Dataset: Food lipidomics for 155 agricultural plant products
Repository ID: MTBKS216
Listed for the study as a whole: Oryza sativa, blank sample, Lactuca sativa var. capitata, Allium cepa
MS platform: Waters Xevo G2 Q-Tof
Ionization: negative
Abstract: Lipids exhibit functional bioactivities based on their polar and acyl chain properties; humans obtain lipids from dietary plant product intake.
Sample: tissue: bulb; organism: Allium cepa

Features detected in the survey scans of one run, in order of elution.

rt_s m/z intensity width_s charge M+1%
506 221.836 1.9e2 3 - -
506 124.051 3.5e2 3 - -
506 286.756 2.8e2 1 - -
506 698.476 2.2e2 3 - -
506 162.846 1.8e2 1 - -
506 670.457 6.6e2 4 - -
506 692.440 5.4e2 2 - -
507 697.480 4.2e2 5 - -
507 697.470 3.5e2 2 - -
507 144.881 5.1e2 6 - -
508 134.037 2.5e2 4 - -
508 255.827 2.5e2 3 - -
508 732.435 2.0e2 4 - -
508 107.024 2.8e2 2 - -
508 767.409 2.5e2 2 1 61
508 134.900 2.0e2 2 - -
508 150.066 1.8e2 2 - -
508 125.037 1.8e2 3 - -
509 148.049 2.1e2 2 - -
509 199.802 2.8e2 2 - -
509 255.823 2.4e2 2 - -
509 318.717 2.3e2 2 - -
510 199.807 3.9e2 4 - -
510 694.463 2.7e2 3 - -
510 197.808 5.3e2 7 - -
510 322.715 5.9e2 3 - -
510 187.941 3.2e2 2 - -
510 127.052 2.0e2 2 - -
511 691.440 6.1e2 3 - -
511 181.938 2.3e2 2 - -
511 160.841 3.0e2 1 - -
511 221.845 3.7e2 1 - -
511 106.042 2.4e2 1 - -
511 699.496 2.0e2 3 - -
512 693.451 6.1e2 6 - -
512 767.413 3.2e2 3 - -
512 162.841 1.9e2 2 - -
512 219.843 5.1e2 4 - -
512 106.039 2.8e2 5 - -
512 123.058 3.3e2 2 - -
